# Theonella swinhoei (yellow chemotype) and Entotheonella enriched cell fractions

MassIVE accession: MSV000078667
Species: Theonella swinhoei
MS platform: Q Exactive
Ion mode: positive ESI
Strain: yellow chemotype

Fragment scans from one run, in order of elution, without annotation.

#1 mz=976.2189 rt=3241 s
135.1172	7
149.0235	25
149.1326	7
157.1222	9
163.1480	8
167.0555	12
173.0599	9
173.1325	15
175.1330	14
177.1638	7
184.0735	100
225.0428	33
227.0216	7
239.0937	12
255.2320	31
281.2474	7
285.0091	12
299.0615	35
300.0625	8
307.2630	22
308.2662	7
309.2786	36
355.0704	11
359.0279	14
360.0291	7
417.2553	14
464.3120	7
471.3016	7
473.3181	64
474.3217	26
475.3213	7
478.3293	24
529.3820	12
535.3323	8
551.5023	8
607.4251	14

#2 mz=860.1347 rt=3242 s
119.0859	8
121.1015	11
123.1171	14
133.0861	30
133.1010	8
135.1169	13
147.1170	8
149.0234	58
149.1327	10
157.1224	26
161.1328	7
163.1483	12
167.0342	9
167.0556	15
173.1322	16
175.1332	42
177.1637	14
184.0734	100
223.0636	26
225.0429	32
227.2003	10
233.1746	15
239.0942	11
255.2318	17
259.2421	11
285.0088	12
299.0616	33
300.0613	8
307.2632	35
308.2673	7
309.2785	9
355.0706	11
357.2437	7
359.0280	15
478.3292	19
551.5038	9

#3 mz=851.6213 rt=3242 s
121.1015	7
123.1171	8
133.0861	23
149.0235	48
150.0269	7
157.1224	18
167.0341	6
167.0557	19
173.1328	6
175.1331	37
184.0735	100
223.0636	14
225.0429	22
227.2004	19
233.1747	13
239.0950	8
255.2323	12
283.2630	10
285.0094	47
286.0099	12
287.0075	8
299.0615	51
300.0619	14
301.0012	7
301.0589	8
303.0205	8
307.2631	21
355.0698	42
355.3203	9
356.0703	17
357.0688	9
359.0282	47
360.0287	17
361.0258	11
413.2659	13
478.3293	10

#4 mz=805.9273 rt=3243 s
171.0055	2
173.1326	4
175.1331	15
176.1360	2
177.1637	2
184.0735	100
185.0770	5
189.0164	4
223.0634	2
225.0430	3
227.2005	16
228.2039	2
233.1745	7
234.0889	8
241.2162	3
252.2683	2
255.2320	4
283.2628	3
285.0091	2
299.0617	6
301.1410	21
302.1442	8
307.2630	7
308.2668	2
309.2784	4
355.0697	4
359.0280	4
360.0282	2
413.2662	70
414.2694	41
414.3726	3
415.2728	8
429.1725	2
478.3299	5
492.3465	2
551.5035	2

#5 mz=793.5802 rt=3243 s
113.0600	11
115.0757	34
116.0790	2
117.0913	38
118.0944	2
119.0859	2
121.1014	4
123.1171	4
125.0000	4
133.0860	8
135.1170	4
137.1323	2
146.9823	2
149.0233	8
149.1324	3
157.1223	10
173.1326	4
175.1330	20
176.1362	3
177.1636	2
184.0734	100
185.0771	7
227.2004	9
228.2044	2
233.1744	7
255.2317	3
265.2516	2
283.2628	5
299.0620	3
307.2628	5
309.2780	3
431.1683	2
478.3286	4
492.3461	2
603.5341	6
604.5380	3

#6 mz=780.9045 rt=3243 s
108.0862	5
109.1016	7
113.0601	17
115.0758	41
117.0914	48
121.1014	4
122.0815	6
123.1171	5
125.0001	6
133.0862	12
135.1170	4
149.0235	23
157.1224	13
173.1322	9
175.1330	26
177.1638	4
184.0735	100
185.0771	7
210.0890	6
223.0636	5
225.0428	7
227.2004	11
233.1746	11
299.0617	6
301.1408	8
307.2632	11
389.2513	4
393.2974	54
394.3011	14
413.2684	25
414.2707	7
478.3293	9
505.3356	5
621.4183	4
679.4611	4
737.5029	4

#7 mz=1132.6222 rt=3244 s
167.0559	17
167.0814	8
184.0735	100
195.0764	11
212.1030	41
225.0428	23
239.0944	10
241.0814	9
243.1088	13
247.1443	9
258.1084	31
259.0911	19
259.1678	9
261.1597	8
276.1186	15
285.0095	35
299.0615	45
300.0621	11
316.1661	15
323.1346	10
334.1757	10
340.1617	23
344.9763	9
355.0697	31
355.1232	10
356.0692	8
359.0284	43
360.0281	14
390.1619	10
415.2338	9
418.9947	22
425.1680	8
429.2508	8
453.1611	9
470.1892	8
487.2149	29

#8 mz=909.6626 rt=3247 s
133.0861	8
149.0236	4
157.1223	3
167.0557	7
175.1334	5
184.0734	19
223.0630	5
225.0429	13
227.2005	97
228.2039	21
239.0941	4
255.2317	94
256.2350	23
268.9774	3
283.2629	87
284.2663	23
285.0092	19
286.0092	5
287.0065	3
299.0614	27
300.0620	8
301.0587	4
303.0203	3
307.2631	7
309.2785	5
310.2820	3
311.2941	100
312.2974	29
313.3046	3
355.0697	17
356.0701	6
357.0677	4
359.0280	20
360.0284	8
361.0264	5
478.3285	4

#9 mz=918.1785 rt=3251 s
133.0861	33
133.1011	8
135.1170	10
137.1326	9
147.1171	10
149.0235	32
157.1225	12
167.0554	12
173.0597	9
173.1324	14
175.1331	19
177.1124	8
177.1638	10
184.0735	100
191.1801	9
223.0635	9
225.0427	28
233.1749	8
239.0935	12
285.0097	12
299.0618	28
300.0612	8
301.0032	9
306.9075	10
307.2632	37
308.2677	10
309.2775	8
313.2738	9
323.9096	9
355.0700	10
359.0290	16
478.3302	25
490.3278	12
492.3434	9
581.2306	9
641.2466	14

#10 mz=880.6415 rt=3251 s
123.1172	10
125.0004	7
133.0861	27
135.1170	9
149.0235	29
149.1327	7
157.1223	17
163.1483	7
167.0557	13
173.0599	7
173.1321	12
175.1332	25
177.1636	7
184.0735	100
223.0634	7
225.0426	25
227.2005	15
233.1742	7
239.0936	8
255.2320	40
256.2352	8
266.9590	9
283.2630	39
284.2665	9
285.0095	13
299.0613	28
300.0624	9
301.0024	8
307.2632	24
309.2779	8
313.2737	8
344.9768	6
355.0696	14
359.0282	16
418.9948	8
478.3301	14

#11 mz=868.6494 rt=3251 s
121.1014	7
123.1171	9
125.0001	5
133.0861	24
133.1009	5
135.1169	8
137.1324	6
149.0234	30
149.1324	6
157.1224	18
163.1480	5
167.0556	7
173.0597	6
173.1327	8
175.1331	34
177.1640	5
184.0734	100
185.0770	7
225.0425	16
227.2005	29
228.2041	5
233.1747	14
239.0937	5
255.2321	11
285.0087	6
299.0620	20
300.0632	6
307.2631	21
355.0698	8
359.0285	8
478.3288	11
479.4134	9
492.3442	5
563.5037	5
703.4564	15
704.4587	8

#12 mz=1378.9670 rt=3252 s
95.0861	3
97.1016	1
103.0545	1
104.0626	1
104.1075	1
107.0860	1
109.1016	2
111.0443	2
113.0601	2
117.0703	2
119.0858	100
120.0891	8
124.9999	2
129.0547	2
133.0651	2
135.0806	3
144.1019	4
184.0734	29
185.0775	1
236.1491	20
237.1524	2
442.3525	8
443.3557	2
456.3680	7
457.3722	2
460.3630	17
461.3663	4
472.3629	2
474.3787	13
475.3818	3
696.5732	1
698.5921	11
699.5961	5

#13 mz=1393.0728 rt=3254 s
104.1074	2
109.1015	2
113.0600	3
119.0858	4
125.0000	5
144.1020	14
162.1125	12
184.0734	77
185.0770	3
200.1282	2
236.1491	73
237.1526	7
266.2844	2
278.2840	16
279.2877	6
336.3259	3
352.3207	2
412.3787	2
442.3517	4
456.3682	47
457.3711	12
460.3628	8
461.3663	2
470.3837	3
472.3611	2
474.3788	100
475.3820	25
476.3836	2
488.3948	6
489.3974	2
691.6374	2
692.6378	2
710.5862	2
712.6080	46
713.6120	19
714.6146	3

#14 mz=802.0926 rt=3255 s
113.0601	8
115.0757	19
117.0914	20
119.0859	31
120.0891	5
122.0815	20
133.0651	2
133.0861	6
135.0806	2
149.0235	67
150.0268	22
151.0284	6
157.1224	6
167.0337	9
167.0555	3
168.0373	3
171.0054	4
175.1331	11
184.0734	36
189.0161	6
223.0635	5
225.0428	6
227.2006	7
233.1748	4
255.2319	3
285.0092	3
299.0616	7
301.1410	35
302.1445	5
307.2630	6
357.2078	3
359.0282	3
413.2662	100
414.2696	20
414.3676	3
478.3298	3

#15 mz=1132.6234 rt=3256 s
167.0558	25
184.0734	100
195.0765	14
212.1030	65
225.0429	31
239.0948	14
241.0813	14
243.1087	25
247.1445	15
258.1083	46
259.0910	30
261.1595	11
276.1187	21
285.0095	54
299.0616	66
300.0622	14
316.1653	23
323.1343	18
334.1762	15
340.1616	39
344.9762	16
355.0697	49
355.1237	17
356.0690	12
359.0283	59
360.0290	18
370.2089	13
390.1618	14
418.9952	26
425.1666	16
429.2487	13
453.1618	16
470.1880	14
478.3288	12
487.2151	42
500.2853	14

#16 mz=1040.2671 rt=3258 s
149.0448	27
167.0555	55
168.0556	14
169.0517	14
184.0733	31
221.0840	13
225.0428	50
226.0432	21
227.0211	9
227.0404	20
239.0947	57
240.0954	26
241.0919	27
285.0086	55
286.0092	31
287.0067	35
288.0075	10
299.0615	100
300.0621	55
301.0590	63
302.0597	21
303.0199	11
303.0571	10
344.9733	19
345.9744	14
346.9734	21
355.0696	27
356.0701	20
357.0680	22
359.0279	51
360.0283	35
361.0260	45
362.0262	18
363.0240	9
418.9923	10
420.9923	11

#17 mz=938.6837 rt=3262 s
133.0861	30
135.1168	10
149.0234	26
149.0450	8
157.1221	8
167.0556	20
173.0596	10
173.1326	8
175.1331	17
184.0734	100
223.0637	18
225.0429	42
226.0437	10
227.0215	9
227.2009	14
239.0947	22
255.2316	37
256.2357	10
278.2836	10
283.2629	17
285.0097	22
299.0615	50
300.0616	16
301.0598	8
307.2634	25
309.2782	17
344.9749	10
355.0696	24
356.0697	10
357.0689	9
359.0282	31
360.0287	12
361.0264	9
418.9949	10
478.3289	26
492.3444	10

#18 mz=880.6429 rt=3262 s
123.1172	1
133.0861	3
149.0235	3
157.1223	1
167.0557	1
175.1332	2
184.0735	7
225.0426	2
227.2002	1
255.2318	98
256.2351	15
283.2631	100
284.2663	19
285.0086	1
285.2698	1
299.0617	3
307.2631	2
341.3050	1
355.0698	1
359.0284	1

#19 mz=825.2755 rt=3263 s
173.0599	4
173.1328	6
175.1331	40
176.1363	4
177.1639	4
184.0734	100
185.0770	7
197.0803	4
219.1744	4
223.0052	4
225.0429	11
227.2006	30
228.2032	6
233.1744	18
235.0953	4
240.0077	7
255.2321	11
259.2421	4
264.0077	4
283.2628	4
285.0095	5
299.0616	12
307.2631	20
308.2666	5
311.2962	4
355.0705	6
359.0281	5
413.2668	11
478.3296	12
492.3432	6
549.4883	4
551.5027	7
564.5770	4
703.4533	16
704.4570	12
705.4594	7

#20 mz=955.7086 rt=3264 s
133.0861	17
135.1168	8
149.0234	100
150.0266	8
157.1223	6
167.0342	13
167.0556	13
173.0597	6
173.1323	6
175.1330	10
177.1636	5
184.0733	54
225.0427	23
227.2003	9
239.0947	9
255.2319	12
259.2415	8
264.2682	9
274.2732	7
283.2626	10
285.0091	14
299.0616	30
300.0616	9
301.0597	7
307.2630	14
355.0702	12
356.0711	6
359.0278	16
360.0278	8
409.0224	6
418.9947	8
478.3288	12
492.3445	6
563.4099	8
564.4145	6
651.5350	8

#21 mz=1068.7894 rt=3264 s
81.0705	4
83.0862	3
86.0971	4
87.0446	4
89.0603	9
91.0542	3
91.0581	5
95.0861	5
101.0602	2
105.0339	2
109.1016	4
111.0444	3
113.0600	8
119.0858	100
120.0891	10
123.1170	2
125.1327	3
129.0547	3
133.0651	3
133.0860	3
135.0805	3
135.1169	9
149.0234	37
150.0268	3
167.0340	5
167.0554	4
173.1325	13
177.1638	14
184.0733	16
189.1638	6
225.0428	4
259.2419	16
260.2452	3
285.0094	2
299.0613	4
357.2424	8

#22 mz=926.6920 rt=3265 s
133.0860	21
149.0237	12
149.0448	15
167.0556	33
175.1330	15
184.0735	59
223.0636	27
225.0428	48
227.2005	82
228.2042	15
239.0947	18
244.2638	10
255.2318	46
256.2353	12
268.9776	14
283.2630	41
284.2666	12
285.0094	93
286.0097	26
287.0073	20
299.0616	100
300.0622	36
301.0595	22
303.0205	16
307.2629	14
311.2942	78
312.2979	22
344.9746	11
355.0699	81
356.0703	35
357.0680	24
359.0283	100
360.0289	41
361.0263	32
478.3296	17
569.4555	12

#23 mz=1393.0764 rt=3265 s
104.1074	2
109.1016	2
113.0601	2
119.0858	6
125.0001	4
144.1019	15
162.1124	7
168.0786	2
184.0733	58
185.0769	2
200.1282	2
236.1491	83
237.1524	10
278.2839	6
279.2875	4
412.3774	2
442.3522	5
443.3560	2
456.3680	49
457.3712	15
458.3729	2
460.3628	11
461.3658	5
468.3685	2
470.3833	2
474.3787	100
475.3818	33
476.3847	5
486.3782	5
487.3811	3
488.3930	3
710.5904	4
711.5948	4
712.6075	41
713.6111	21
714.6140	5

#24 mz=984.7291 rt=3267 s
149.0234	24
149.0450	11
167.0556	19
173.0595	9
173.1323	9
175.1331	13
184.0735	100
223.0632	8
225.0429	40
226.0436	8
237.0102	22
239.0950	15
255.2320	9
265.1798	27
285.0092	26
299.0614	54
300.0610	16
301.0593	10
304.2836	20
307.2629	21
355.0699	24
356.0705	10
359.0286	30
360.0281	11
409.0238	26
418.9946	16
478.3279	20
492.3456	8
535.3350	13
549.4853	9
551.4955	9
627.2068	9
645.2134	11
703.4527	13
705.2353	11
706.2393	12

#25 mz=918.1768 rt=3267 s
133.0861	26
133.1012	7
135.1169	9
149.0235	21
157.1225	11
167.0556	13
173.0600	8
173.1320	13
175.1331	17
177.1639	10
184.0735	100
185.0771	7
223.0629	7
225.0428	30
227.0220	6
233.1742	7
239.0935	10
285.0087	12
299.0613	25
300.0623	6
301.0010	10
306.9056	8
307.2632	23
313.2725	6
323.9083	7
341.3046	9
355.0698	11
359.0286	18
360.0288	8
418.9978	6
478.3294	30
479.3323	7
490.3300	7
492.3453	10
549.4841	6
551.5005	7

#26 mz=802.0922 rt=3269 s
113.0601	5
115.0757	11
117.0913	13
119.0858	22
120.0891	3
121.0288	2
122.0814	9
123.1170	1
133.0859	3
149.0234	100
150.0267	28
151.0285	4
157.1222	3
167.0339	14
167.0545	1
168.0375	3
171.0051	3
173.1325	1
175.1329	7
184.0734	15
189.0157	4
223.0636	4
225.0425	3
227.2001	2
233.1748	2
255.2319	2
285.0104	2
299.0610	4
301.1408	19
307.2627	3
359.0276	2
413.2660	59
414.2693	7
478.3286	2
548.5398	2
683.4676	2

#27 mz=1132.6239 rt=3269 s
167.0557	15
184.0735	100
195.0766	9
212.1030	39
225.0428	19
226.0818	7
239.0947	11
241.0812	9
243.1087	14
247.1439	8
258.1083	32
259.0915	20
276.1187	13
285.0094	33
299.0617	37
300.0624	10
316.1656	14
323.1347	8
334.1762	8
340.1613	23
344.9760	10
355.0697	28
355.1232	11
356.0694	8
359.0282	35
360.0287	10
370.2083	8
373.1350	9
415.2326	8
418.9950	18
425.1667	8
453.1617	10
470.1880	9
478.3288	11
487.2143	24
500.2852	9

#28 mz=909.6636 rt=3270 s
133.0861	7
149.0448	4
167.0557	10
175.1331	5
181.0140	6
184.0735	19
223.0636	10
225.0429	19
226.0433	4
227.2005	14
239.0943	4
255.2319	100
256.2351	38
257.2385	5
268.9775	5
281.0507	3
283.2632	14
285.0093	36
286.0099	10
287.0071	6
299.0616	43
300.0621	12
301.0594	7
303.0203	6
307.2627	5
309.2787	67
310.2820	35
311.2922	13
312.2968	4
355.0699	31
356.0706	11
357.0677	7
359.0282	35
360.0286	13
361.0265	8
478.3292	5

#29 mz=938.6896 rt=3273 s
133.0860	22
135.1169	8
149.0235	23
149.0448	7
167.0557	18
173.0597	9
173.1322	12
175.1332	12
177.1637	9
181.0859	8
184.0734	100
185.0770	6
223.0634	9
225.0427	35
226.0435	6
227.0214	6
227.2007	10
239.0943	19
255.2319	22
283.2633	16
285.0091	18
299.0614	41
300.0623	13
301.0591	7
307.2631	21
344.9755	7
355.0698	19
356.0710	7
359.0281	25
360.0288	10
418.9959	11
478.3290	27
479.3326	7
492.3442	14
551.5037	7
603.5339	12

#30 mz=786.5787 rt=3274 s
167.0555	2
168.0783	2
173.1322	6
175.1329	17
177.1637	5
184.0734	100
185.0770	6
189.1638	2
196.0732	5
223.0635	10
224.0643	2
225.0428	10
227.0214	2
227.2003	8
233.1745	9
239.0947	3
259.2418	3
285.0093	3
291.2155	2
299.0612	8
300.0628	2
307.2624	9
311.2587	2
355.0680	4
357.2445	2
359.0283	4
360.0279	2
393.2976	5
394.3013	4
413.2671	3
414.2701	3
418.9953	2
429.1728	3
478.3288	8
479.3310	2
492.3439	4

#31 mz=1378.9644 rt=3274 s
95.0860	3
97.1017	1
103.0547	1
104.1073	1
107.0857	1
109.1016	2
111.0443	2
113.0600	2
117.0702	2
119.0857	100
120.0890	8
123.1168	1
125.0000	2
129.0547	3
133.0648	2
135.0804	2
144.1018	2
184.0732	28
185.0770	1
236.1490	11
442.3521	4
456.3679	4
457.3723	1
460.3624	8
461.3656	2
474.3784	9
475.3820	2
698.5917	7
699.5958	3

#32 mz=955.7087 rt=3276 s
133.0860	23
135.1168	16
149.0234	94
149.0448	8
167.0340	12
167.0556	18
173.1322	10
175.1331	11
177.1638	12
184.0734	100
225.0429	32
227.2004	15
239.0948	15
255.2322	14
259.2414	14
264.2679	9
283.2627	12
285.0093	22
299.0618	43
300.0628	12
301.0593	9
307.2637	16
355.0698	19
356.0695	9
359.0283	26
360.0287	10
418.9952	10
478.3288	28
492.3432	11
563.4113	38
564.4144	18
566.5508	8
603.5345	27
604.5373	9
649.5222	10
651.5351	13

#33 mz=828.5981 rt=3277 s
115.0757	15
117.0914	16
119.0859	7
121.1014	3
123.1171	4
133.0862	5
135.1169	6
149.0234	100
149.1325	3
150.0268	6
150.1125	16
157.1225	5
167.0340	16
173.1325	19
174.1360	4
175.1332	9
177.1638	8
184.0734	23
189.1640	3
225.0428	4
233.1745	4
255.2101	4
259.2422	10
260.2454	5
261.2578	5
285.0092	5
299.0614	7
307.2628	6
355.0693	4
357.2424	10
358.2456	5
359.0281	4
363.2893	6
478.3283	3
551.3303	3
683.4661	23

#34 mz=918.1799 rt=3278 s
133.0861	29
133.1010	7
135.1169	11
149.0235	30
157.1224	10
167.0555	15
173.0599	8
173.1324	22
175.1333	19
177.1640	17
184.0734	100
189.1640	8
223.0631	7
225.0429	31
227.2005	7
233.1744	7
239.0949	13
285.0093	15
299.0615	36
300.0621	9
301.0013	13
305.8998	7
306.9071	9
307.2626	23
313.2732	7
323.9099	9
341.3051	12
355.0697	12
359.0280	18
419.2550	8
464.3142	9
478.3293	40
479.3331	9
492.3438	16
551.5035	8
733.5262	10

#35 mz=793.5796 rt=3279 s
113.0601	11
115.0757	33
116.1437	3
117.0913	34
118.0945	2
119.0859	5
121.1014	3
123.1171	3
125.0000	4
130.1592	6
133.0861	8
135.0808	3
135.1170	3
149.0234	9
149.1327	3
157.1224	11
159.1381	2
173.1327	5
175.1331	18
177.1635	2
184.0734	100
185.0771	6
225.0422	3
227.2007	10
233.1745	5
259.2415	3
283.2644	2
299.0611	3
307.2628	7
357.2428	3
413.2661	5
478.3293	4
492.3472	2
551.3286	2
603.5336	3
683.3842	2

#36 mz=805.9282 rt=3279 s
171.0056	2
173.1324	8
175.1331	18
177.1637	3
184.0734	100
185.0770	5
189.0159	4
189.1635	2
223.0632	3
225.0427	5
227.2004	15
233.1745	8
255.2321	5
283.2639	3
285.0099	2
291.2166	2
299.0613	6
301.0628	2
301.1408	22
302.1441	8
307.2630	9
355.0687	3
357.2424	3
359.0286	4
382.4046	4
413.2661	75
414.2694	43
415.2725	8
429.1710	3
478.3296	10
479.3338	2
490.3297	2
492.3446	4
551.5046	2
683.4620	2
685.4785	2

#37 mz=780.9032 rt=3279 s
163.1481	2
167.0339	6
173.1324	12
174.1364	2
175.1330	17
176.1364	2
177.1637	6
184.0733	100
185.0771	6
189.1638	3
225.0427	2
227.2004	14
228.2035	3
233.1746	7
255.2097	2
255.2323	4
259.2419	9
260.2453	2
261.2568	2
299.0613	3
301.1407	5
307.2626	6
357.2427	10
358.2456	3
363.2891	4
393.2973	35
413.2661	21
478.3286	5
492.3436	3
495.2666	5
551.3291	11
552.3318	4
565.5192	2
577.5214	2
591.5351	3
607.3916	4

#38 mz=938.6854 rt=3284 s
133.0861	24
135.1170	12
149.0235	19
149.1325	8
157.1223	7
163.1482	8
167.0555	18
173.0598	8
173.1326	12
175.1330	14
177.1641	8
184.0734	100
223.0635	9
225.0428	35
226.0441	7
227.2005	16
239.0943	15
255.2328	9
265.2521	16
285.0092	17
299.0616	42
300.0617	12
307.2634	18
311.2938	11
339.2903	8
355.0696	17
356.0722	8
359.0280	23
360.0290	9
418.9944	9
478.3297	22
479.3320	7
492.3433	11
551.5005	9
603.5349	73
604.5382	26

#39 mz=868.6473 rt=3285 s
121.1015	7
123.1171	8
133.0861	26
133.1010	5
135.1169	7
149.0234	30
149.1324	6
157.1223	17
167.0555	7
173.0595	6
173.1322	12
175.1331	39
177.1122	5
177.1636	7
184.0734	100
185.0773	5
193.1586	6
225.0427	17
227.2004	32
228.2035	8
233.1744	16
239.0933	6
255.2320	12
285.0085	7
299.0615	21
307.2631	21
311.2942	5
355.0697	8
359.0277	7
413.2664	10
477.4117	5
478.3292	11
492.3428	6
563.5022	6
866.7413	5
868.6548	12

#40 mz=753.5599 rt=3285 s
157.1224	10
173.1323	15
175.1331	27
177.1638	8
184.0734	100
185.0770	23
186.0777	16
189.1638	4
212.1026	4
225.0424	4
227.2005	25
228.2039	4
233.1747	14
255.2323	5
259.2420	20
260.2451	4
261.2573	4
291.2163	3
307.2630	8
327.2889	3
357.2424	14
358.2455	4
361.2738	3
363.2894	6
413.2668	3
478.3297	5
487.2146	4
495.2651	4
551.3288	10
552.3306	4
563.5049	3
565.5191	14
566.5216	6
607.3920	5
751.5374	4
751.6709	6
